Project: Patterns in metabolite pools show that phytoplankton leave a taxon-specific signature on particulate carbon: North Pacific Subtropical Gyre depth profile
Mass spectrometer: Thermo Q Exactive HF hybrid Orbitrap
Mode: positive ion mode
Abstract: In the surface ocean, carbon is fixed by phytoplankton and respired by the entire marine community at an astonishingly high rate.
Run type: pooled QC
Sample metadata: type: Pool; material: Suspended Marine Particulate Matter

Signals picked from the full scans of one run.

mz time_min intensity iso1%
316.978 0.60 2.2e6 19
181.072 0.60 1.2e6 20
131.498 0.60 9.2e5 -
338.930 0.60 7.1e5 66
278.961 0.60 6.6e5 -
105.004 0.60 6.5e5 -
267.954 0.60 6.4e5 -
331.938 0.60 5.8e5 84
339.928 0.60 4.9e5 -
95.044 0.60 4.7e5 -
128.495 0.60 4.7e5 -
365.927 0.60 4.4e5 71
161.515 0.60 4.4e5 -
218.993 0.60 4.2e5 -
294.451 0.60 4.2e5 -
472.866 0.60 3.9e5 73
102.528 0.60 3.7e5 -
324.266 0.60 3.7e5 -
300.075 0.60 3.7e5 -
231.108 0.60 3.6e5 -
460.882 0.60 3.6e5 -
255.945 0.60 3.6e5 -
123.041 0.60 1.5e8 4
154.014 0.60 3.5e7 25
100.025 0.60 2.2e7 2
124.042 0.60 2.1e7 5
164.067 0.60 1.6e7 6
141.051 0.60 1.6e7 4
202.997 0.60 1.6e7 3
163.019 0.60 1.6e7 25
155.012 0.60 1.1e7 6
174.527 0.60 8.5e6 16
97.992 0.60 7.5e6 -
168.565 0.60 6.1e6 11
262.050 0.60 5.2e6 6
167.013 0.60 4.5e6 -
236.985 0.60 4.3e6 37
130.998 0.60 3.5e6 -
101.026 0.60 3.5e6 -
270.972 0.60 3.4e6 19
244.024 0.60 2.9e6 11
296.953 0.60 2.9e6 47
179.981 0.60 2.8e6 12
143.006 0.60 2.7e6 -
133.500 0.60 2.5e6 -
139.018 0.60 2.5e6 -
142.052 0.60 2.0e6 -
239.034 0.60 2.0e6 -
175.526 0.60 1.9e6 13
165.068 0.60 1.8e6 -
285.445 0.60 1.8e6 52
143.997 0.60 1.8e6 -
297.952 0.60 1.7e6 43
203.998 0.60 1.6e6 -
221.008 0.60 1.6e6 13
94.046 0.60 1.5e6 -
286.444 0.60 1.3e6 40
286.950 0.60 1.2e6 -
293.962 0.60 1.2e6 -
242.977 0.60 1.2e6 22
197.992 0.60 1.1e6 -
159.560 0.60 1.1e6 -
267.453 0.60 1.0e6 -
234.495 0.60 1.0e6 34
294.464 0.60 1.0e6 -
176.554 0.60 9.9e5 -
408.920 0.60 9.6e5 38
155.513 0.60 9.1e5 -
211.479 0.60 8.7e5 31
436.915 0.60 8.5e5 40
431.936 0.60 7.6e5 35
302.453 0.60 7.2e5 42
104.908 0.60 6.8e5 -
134.001 0.60 6.5e5 -
294.964 0.60 6.4e5 -
265.967 0.60 6.1e5 -
121.993 0.60 5.9e5 -
173.990 0.60 5.8e5 -
292.960 0.60 5.8e5 -
156.011 0.60 5.7e5 -
364.911 0.60 5.6e5 68
180.573 0.60 5.5e5 -
356.922 0.60 5.5e5 59
282.956 0.60 5.0e5 -
324.932 0.60 4.8e5 59
390.909 0.60 4.8e5 68
90.527 0.60 4.7e5 -
263.050 0.60 4.7e5 -
303.469 0.60 4.6e5 -
260.002 0.60 4.6e5 -
391.909 0.60 4.6e5 45
406.887 0.60 4.5e5 -
311.999 0.60 4.4e5 -
377.435 0.60 4.3e5 64
177.948 0.60 4.2e5 -
119.490 0.60 4.1e5 -
366.926 0.60 4.1e5 73
281.939 0.60 4.1e5 -
300.441 0.60 4.0e5 -
357.920 0.60 3.9e5 -
424.880 0.60 3.9e5 -
143.007 0.60 3.9e5 -
291.929 0.60 3.8e5 -
314.946 0.60 3.8e5 -
284.004 0.60 3.7e5 -
219.962 0.60 3.6e5 -
318.465 0.60 3.6e5 -
142.506 0.61 1.4e7 2
162.002 0.61 1.4e7 11
151.511 0.61 1.3e7 22
150.495 0.61 9.5e6 11
159.500 0.61 5.1e6 -
164.018 0.61 4.7e6 -
138.986 0.61 4.0e6 -
143.505 0.61 3.8e6 -
152.510 0.61 3.5e6 13
225.477 0.61 2.9e6 41
141.489 0.61 2.5e6 -
147.992 0.61 2.5e6 -
244.974 0.61 2.4e6 22
218.975 0.61 2.3e6 -
304.942 0.61 2.2e6 52
224.460 0.61 2.1e6 19
182.516 0.61 1.9e6 -
233.466 0.61 1.7e6 28
293.434 0.61 1.6e6 40
237.983 0.61 1.6e6 -
222.987 0.61 1.6e6 42
305.941 0.61 1.5e6 27
290.945 0.61 1.3e6 35
305.959 0.61 1.2e6 51
195.959 0.61 1.2e6 -
127.479 0.61 1.2e6 -
129.981 0.61 1.2e6 -
226.475 0.61 1.2e6 29
158.483 0.61 1.1e6 -
188.062 0.61 1.1e6 -
230.976 0.61 1.1e6 27
169.991 0.61 1.1e6 -
223.986 0.61 9.5e5 -
216.472 0.61 9.4e5 27
242.484 0.61 8.7e5 28
185.498 0.61 8.7e5 36
313.947 0.61 8.4e5 46
213.969 0.61 8.2e5 37
149.008 0.61 8.1e5 -
306.957 0.61 8.0e5 46
134.499 0.61 8.0e5 -
291.961 0.61 8.0e5 -
197.007 0.61 7.9e5 40
169.564 0.61 7.7e5 -
136.484 0.61 7.6e5 -
221.971 0.61 7.5e5 -
301.423 0.61 7.4e5 -
294.432 0.61 7.2e5 -
284.429 0.61 7.2e5 59
225.459 0.61 6.8e5 -
413.899 0.61 6.6e5 34
234.464 0.61 6.5e5 -
492.363 0.61 6.3e5 61
219.468 0.61 6.0e5 -
295.462 0.61 5.9e5 -
292.417 0.61 5.8e5 -
146.975 0.61 5.7e5 -
299.443 0.61 5.6e5 -
278.027 0.61 5.6e5 -
332.604 0.61 5.5e5 78
424.898 0.61 5.4e5 -
263.934 0.61 5.1e5 -
447.914 0.61 5.1e5 -
292.462 0.61 5.0e5 -
317.467 0.61 5.0e5 -
365.909 0.61 5.0e5 -
210.463 0.61 4.9e5 -
271.448 0.61 4.9e5 -
426.895 0.61 4.9e5 -
240.042 0.61 4.9e5 -
491.364 0.61 4.9e5 -
298.950 0.61 4.8e5 -
332.955 0.61 4.7e5 -
202.474 0.61 4.7e5 -
218.452 0.61 4.7e5 -
325.456 0.61 4.6e5 -
313.929 0.61 4.5e5 -
276.440 0.61 4.4e5 -
232.449 0.61 4.4e5 -
212.952 0.61 4.4e5 -
116.002 0.61 4.4e5 -
372.899 0.61 4.4e5 -
160.000 0.61 4.4e5 -
359.411 0.61 4.4e5 63
176.493 0.61 4.3e5 -
484.374 0.61 4.3e5 96
350.913 0.61 4.3e5 -
291.943 0.61 4.2e5 -
118.473 0.61 4.2e5 -
285.427 0.61 4.2e5 -
167.549 0.61 4.1e5 -
209.446 0.61 4.0e5 -
324.600 0.61 3.9e5 -
480.855 0.61 3.8e5 85
238.965 0.61 3.8e5 -
140.534 0.61 3.8e5 -
237.972 0.61 3.7e5 -
307.432 0.61 3.7e5 -
483.876 0.61 3.7e5 -
260.988 0.61 3.6e5 -
255.012 0.61 3.6e5 -
111.533 0.61 3.6e5 -
353.403 0.61 3.5e5 -
171.008 0.61 4.2e6 -
160.516 0.61 1.8e6 -
312.931 0.61 1.2e6 28
245.972 0.61 6.9e5 -
234.482 0.61 6.5e5 46
221.958 0.61 6.0e5 -
373.916 0.61 5.8e5 -
160.499 0.61 5.4e5 -
311.458 0.61 4.9e5 -
162.504 0.61 4.4e5 -
302.439 0.61 4.1e5 -
167.489 0.61 4.0e5 -
385.424 0.61 3.9e5 64
250.473 0.61 3.9e5 -
171.501 0.61 3.6e5 -
317.967 0.61 3.6e5 -
172.024 0.62 2.1e6 20
245.990 0.62 7.4e5 51
183.532 0.62 6.0e5 -
172.006 0.62 6.0e5 -
173.023 0.62 4.7e5 -
246.989 0.62 4.2e5 -
235.481 0.62 4.1e5 -
368.940 0.62 7.5e5 -
164.921 0.63 3.2e6 -
229.958 0.63 2.4e6 -
367.906 0.63 1.2e6 -
245.936 0.63 9.8e5 -
390.922 0.63 8.8e5 -
185.115 0.63 8.1e5 -
236.072 0.63 6.2e5 -
510.859 0.63 4.2e5 -
487.844 0.63 4.0e5 -
256.821 0.72 3.8e6 -
254.824 0.72 3.1e6 -
258.818 0.72 1.9e6 -
314.780 0.72 1.6e6 -
372.738 0.72 1.1e6 -
360.773 0.72 9.5e5 -
316.777 0.72 9.1e5 -
312.783 0.72 9.0e5 -
374.735 0.72 8.6e5 -
430.697 0.72 8.3e5 -
432.694 0.72 7.3e5 -
362.770 0.72 7.0e5 -
200.859 0.72 6.2e5 -
292.785 0.72 5.9e5 -
370.741 0.72 5.7e5 -
358.776 0.72 5.6e5 -
500.682 0.72 5.5e5 -
350.744 0.72 5.0e5 -
294.782 0.72 4.6e5 -
352.741 0.72 4.3e5 -
490.653 0.72 4.3e5 -
434.691 0.72 3.6e5 -
488.656 0.72 3.6e5 -
206.894 0.72 6.1e6 -
208.891 0.72 3.9e6 -
264.853 0.72 2.8e6 -
266.850 0.72 2.8e6 -
392.796 0.72 2.4e6 -
252.887 0.72 2.1e6 -
196.865 0.72 1.9e6 -
390.799 0.72 1.9e6 -
324.808 0.72 1.8e6 -
198.862 0.72 1.8e6 -
382.767 0.72 1.7e6 -
334.837 0.72 1.5e6 -
254.884 0.72 1.5e6 -
312.843 0.72 1.4e6 -
322.811 0.72 1.4e6 -
310.846 0.72 1.4e6 -
370.801 0.72 1.3e6 -
450.755 0.72 1.3e6 -
394.793 0.72 1.2e6 -
138.907 0.72 1.1e6 -
438.789 0.72 1.1e6 -
384.764 0.72 1.1e6 -
302.814 0.72 1.0e6 -
96.922 0.72 1.0e6 -
440.726 0.72 9.8e5 -
380.770 0.72 9.6e5 -
518.742 0.72 9.4e5 -
326.805 0.72 9.2e5 -
368.804 0.72 8.9e5 -
452.752 0.72 8.8e5 -
268.847 0.72 8.7e5 -
448.758 0.72 8.7e5 -
508.714 0.72 8.5e5 -
428.760 0.72 8.5e5 -
496.748 0.72 8.2e5 -
442.723 0.72 8.0e5 -
200.069 0.72 8.0e5 -
300.817 0.72 7.7e5 -
140.904 0.72 7.4e5 -
436.792 0.72 7.3e5 -
244.855 0.72 7.3e5 -
372.799 0.72 7.0e5 -
242.858 0.72 6.8e5 -
430.757 0.72 6.5e5 -
304.811 0.72 6.3e5 -
440.786 0.72 6.3e5 -
520.739 0.72 6.1e5 -
210.888 0.72 6.0e5 -
328.821 0.72 5.7e5 -
314.840 0.72 5.7e5 -
382.827 0.72 5.6e5 -
438.729 0.72 5.2e5 -
326.823 0.72 5.2e5 -
486.719 0.72 5.2e5 -
222.868 0.72 5.1e5 -
498.745 0.72 4.9e5 -
336.834 0.72 4.7e5 -
488.716 0.72 4.7e5 -
426.763 0.72 4.6e5 -
169.046 0.72 4.2e5 -
184.900 0.72 3.6e5 -
140.068 0.73 5.0e7 6
156.042 0.73 1.9e7 5
135.048 0.73 1.0e7 5
185.115 0.73 3.5e6 8
402.825 0.73 1.9e6 -
400.828 0.73 1.9e6 -
184.095 0.73 1.9e6 -
157.170 0.73 1.8e6 -
320.874 0.73 1.6e6 12
332.840 0.73 1.5e6 -
380.830 0.73 1.4e6 -
274.881 0.73 1.4e6 -
460.784 0.73 1.2e6 -
378.833 0.73 1.2e6 -
258.131 0.73 1.1e6 -
130.017 0.73 1.1e6 -
211.105 0.73 1.0e6 -
448.818 0.73 9.4e5 -
446.821 0.73 9.3e5 -
458.786 0.73 9.2e5 -
276.879 0.73 9.1e5 -
170.058 0.73 8.6e5 -
528.771 0.73 8.6e5 -
506.777 0.73 7.5e5 -
526.774 0.73 6.5e5 -
404.822 0.73 6.1e5 -
131.129 0.73 5.9e5 -
586.730 0.73 5.9e5 -
462.781 0.73 5.8e5 -
564.735 0.73 5.5e5 -
574.764 0.73 5.4e5 -
182.079 0.73 5.4e5 -
504.780 0.73 5.3e5 -
516.745 0.73 5.1e5 -
268.865 0.73 4.9e5 -
157.030 0.73 4.0e5 -
632.723 0.73 3.9e5 -
530.768 0.73 3.9e5 -
508.774 0.73 3.8e5 -
572.767 0.73 3.8e5 -
450.815 0.73 3.8e5 -
566.732 0.73 3.7e5 -
216.923 0.73 1.7e7 2
132.102 0.73 1.4e7 7
154.084 0.73 5.0e6 6
262.916 0.73 4.1e6 11
90.977 0.73 2.5e6 -
410.857 0.73 2.4e6 -
330.903 0.73 2.3e6 11
153.033 0.73 2.2e6 6
204.957 0.73 2.2e6 11
342.869 0.73 2.0e6 -
388.862 0.73 1.7e6 12
412.854 0.73 1.4e6 -
344.866 0.73 1.3e6 -
478.844 0.73 1.2e6 -
468.815 0.73 1.1e6 -
456.850 0.73 1.0e6 -
470.812 0.73 1.0e6 -
232.897 0.73 9.5e5 -
354.895 0.73 8.4e5 -
480.841 0.73 8.0e5 -
458.847 0.73 7.9e5 -
536.803 0.73 7.7e5 -
284.910 0.73 7.5e5 -
516.806 0.73 7.1e5 -
301.174 0.73 7.0e5 -
538.800 0.73 6.7e5 -
250.051 0.73 6.7e5 -
336.852 0.73 6.4e5 -
514.809 0.73 6.3e5 -
604.791 0.73 5.7e5 -
606.787 0.73 5.4e5 -
